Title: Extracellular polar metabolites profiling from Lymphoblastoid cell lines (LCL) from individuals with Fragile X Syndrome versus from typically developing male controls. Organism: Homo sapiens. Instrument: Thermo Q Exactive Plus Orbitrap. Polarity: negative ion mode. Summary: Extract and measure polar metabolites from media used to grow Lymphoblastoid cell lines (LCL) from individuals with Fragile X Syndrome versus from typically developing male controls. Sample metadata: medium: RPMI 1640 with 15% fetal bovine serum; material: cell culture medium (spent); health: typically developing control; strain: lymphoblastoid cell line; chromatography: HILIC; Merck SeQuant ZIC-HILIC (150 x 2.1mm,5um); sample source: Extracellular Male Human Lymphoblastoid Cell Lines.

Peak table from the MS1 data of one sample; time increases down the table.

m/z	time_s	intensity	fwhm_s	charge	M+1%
151.050	555	6.1e4	35	-	-
158.035	555	6.0e4	12	-	-
191.093	555	5.5e4	31	-	-
199.073	555	5.5e4	16	-	-
199.062	555	5.2e4	23	-	-
229.084	555	5.1e4	36	-	-
178.050	555	5.0e4	35	-	-
120.011	556	2.6e5	6	-	-
196.062	556	8.5e4	28	-	-
258.038	556	6.4e4	11	-	-
89.013	556	6.4e4	22	-	-
300.991	558	1.2e5	13	-	-
229.992	558	5.4e4	6	-	-
98.023	559	4.3e5	15	-	-
227.936	559	6.8e4	12	-	-
366.963	559	5.3e4	13	-	-
134.071	561	9.2e4	15	-	-
262.994	561	6.1e4	13	-	-
94.992	561	5.1e4	20	-	-
544.987	561	1.1e5	10	1	18
253.987	561	7.8e4	12	-	-
117.996	562	6.7e4	12	-	-
420.968	562	4.8e4	7	1	17
501.024	564	3.2e5	9	1	18
200.949	564	1.7e5	12	-	-
244.939	564	1.6e5	12	-	-
102.026	564	9.1e4	13	-	-
202.934	564	8.2e4	9	-	-
556.943	564	6.8e4	9	1	37
535.960	564	5.9e4	8	-	-
262.002	564	5.1e4	12	-	-
123.044	564	5.1e4	49	-	-
523.006	564	2.0e5	9	-	-
151.983	565	4.1e5	10	-	-
185.931	565	3.7e5	10	-	-
338.942	565	2.6e5	9	1	18
141.959	565	2.1e5	10	-	-
74.006	565	9.5e4	9	-	-
536.956	565	8.7e4	9	-	-
251.944	565	7.6e4	13	-	-
278.996	565	5.2e4	12	-	-
534.961	565	1.6e5	9	-	-
258.931	565	4.7e4	8	-	-
132.905	566	3.7e5	10	-	-
251.910	566	2.7e5	10	-	-
276.941	566	1.5e5	9	-	-
193.035	566	1.4e5	35	-	-
100.932	566	1.3e5	13	-	-
240.015	566	9.6e4	10	-	-
204.942	566	8.1e4	9	-	-
94.037	566	6.1e4	127	-	-
115.902	566	5.8e4	10	-	-
294.952	566	5.6e4	9	-	-
219.175	566	5.4e4	69	-	-
186.931	566	4.6e4	6	-	-
380.957	567	8.4e4	6	-	-
358.975	568	2.3e5	6	1	5
191.019	568	1.7e5	6	-	-
216.853	568	1.1e5	6	-	-
124.006	568	6.1e4	10	-	-
478.935	568	5.0e4	5	-	-
456.953	568	5.2e4	5	-	-
336.994	569	3.1e5	6	1	10
86.023	569	2.9e5	39	-	-
274.872	569	2.3e5	4	-	-
261.029	569	4.6e4	10	-	-
490.891	570	4.9e4	7	-	-
296.820	571	3.8e5	4	1	20
392.914	571	4.7e4	9	-	-
218.068	571	4.6e4	7	-	-
148.051	572	4.1e5	42	1	9
134.035	572	3.9e5	29	-	-
136.050	572	3.9e5	9	-	-
122.035	572	3.9e5	26	-	-
108.019	572	3.1e5	6	-	-
124.050	572	3.0e5	92	-	-
107.024	572	2.7e5	12	-	-
147.067	572	2.6e5	36	-	-
107.043	572	2.5e5	36	-	-
150.066	572	2.4e5	46	-	-
96.959	572	1.8e5	10	-	-
202.073	572	1.7e5	42	-	-
190.073	572	1.5e5	36	-	-
138.066	572	1.3e5	30	-	-
173.082	572	1.2e5	54	-	-
158.046	572	1.0e5	14	-	-
150.030	572	1.0e5	13	-	-
166.061	572	9.7e4	12	-	-
152.045	572	9.1e4	10	-	-
139.050	572	8.2e4	29	-	-
174.078	572	7.0e4	28	-	-
140.045	572	6.9e4	13	-	-
135.030	572	6.7e4	7	-	-
110.043	572	6.6e4	25	-	-
96.055	572	6.5e4	29	-	-
203.093	572	6.5e4	28	-	-
193.072	572	5.8e4	22	-	-
135.066	572	5.8e4	12	-	-
165.077	572	5.7e4	12	-	-
162.030	572	5.4e4	16	-	-
151.061	572	5.3e4	29	-	-
100.003	572	4.7e4	33	-	-
103.002	574	9.3e4	16	-	-
217.072	574	4.6e4	9	-	-
412.883	575	3.3e5	26	-	-
96.937	575	1.1e5	17	-	-
534.805	575	8.9e4	19	-	-
97.972	575	7.3e4	17	-	-
96.998	575	6.4e4	7	-	-
308.058	575	5.0e4	27	-	-
132.029	577	4.6e5	7	-	-
96.971	577	2.5e5	6	-	-
163.024	577	1.1e5	20	-	-
96.976	577	1.1e5	9	-	-
488.878	577	1.1e5	14	-	-
108.038	577	1.1e5	28	-	-
188.057	577	9.0e4	36	-	-
276.861	577	7.8e4	11	-	-
136.961	577	6.3e4	55	-	-
608.837	577	5.0e4	17	-	-
436.828	577	1.7e5	17	-	-
196.950	578	2.7e5	14	-	-
178.939	578	2.0e5	14	-	-
610.800	578	1.3e5	14	-	-
316.869	578	1.1e5	12	-	-
223.073	578	7.6e4	4	-	-
447.818	578	7.6e4	26	-	-
333.059	578	7.0e4	11	-	-
132.945	578	5.5e4	9	-	-
307.151	578	5.2e4	14	-	-
258.100	578	5.0e4	4	-	-
80.962	579	2.2e5	16	-	-
118.950	579	1.8e5	19	-	-
198.917	579	1.6e5	66	-	-
136.948	579	1.0e5	24	-	-
398.886	579	9.8e4	16	-	-
133.008	579	6.9e4	6	-	-
586.855	579	6.5e4	11	-	-
175.984	579	5.6e4	22	-	-
98.972	581	3.9e5	16	-	-
334.880	581	3.6e5	26	1	7
390.901	581	2.3e5	17	-	-
78.955	581	1.7e5	10	-	-
131.045	581	1.6e5	16	-	-
78.960	581	1.5e5	10	-	-
135.944	581	1.1e5	19	-	-
170.899	581	7.1e4	13	-	-
230.986	581	4.8e4	4	-	-
228.089	582	1.0e5	3	-	-
174.066	582	9.2e4	6	-	-
259.022	582	8.5e4	14	-	-
254.067	582	8.4e4	14	1	8
156.056	582	7.8e4	7	-	-
242.104	582	7.5e4	3	-	-
446.821	582	7.0e4	21	-	-
196.062	582	6.6e4	11	-	-
595.145	582	6.2e4	20	1	50
240.089	582	5.6e4	7	-	-
224.094	582	5.5e4	6	-	-
412.870	583	1.4e5	27	-	-
122.035	584	4.3e5	16	-	-
96.972	584	1.9e5	6	-	-
116.024	584	1.3e5	36	-	-
96.978	584	1.2e5	6	-	-
180.066	584	8.7e4	27	-	-
510.861	584	6.9e4	20	-	-
78.965	584	6.1e4	6	-	-
158.035	584	5.1e4	6	-	-
199.073	584	4.8e4	6	-	-
83.012	584	4.8e4	22	-	-
181.071	585	1.3e5	19	-	-
177.040	585	8.9e4	20	-	-
133.018	585	7.3e4	6	-	-
169.051	585	6.5e4	11	-	-
126.018	585	6.2e4	11	-	-
176.046	585	5.6e4	6	-	-
230.997	585	5.5e4	17	-	-
223.073	585	5.1e4	7	-	-
128.070	585	4.6e4	16	-	-
238.977	585	6.5e4	14	-	-
96.959	587	2.4e5	14	-	-
96.965	587	1.9e5	7	-	-
96.972	587	1.4e5	13	-	-
182.996	587	9.3e4	29	-	-
236.056	587	8.7e4	13	-	-
437.177	587	7.5e4	17	-	-
532.844	587	7.1e4	30	-	-
90.026	587	6.9e4	48	-	-
85.998	587	5.2e4	7	-	-
110.974	587	4.6e4	19	-	-
225.061	588	2.8e5	11	1	10
141.018	588	1.7e5	16	-	-
159.029	588	1.4e5	19	-	-
99.007	588	1.3e5	22	-	-
265.148	588	1.2e5	29	1	12
297.153	588	1.1e5	20	1	22
72.992	588	8.4e4	14	-	-
239.077	588	7.7e4	13	-	-
196.903	588	7.7e4	6	-	-
176.071	588	5.9e4	22	-	-
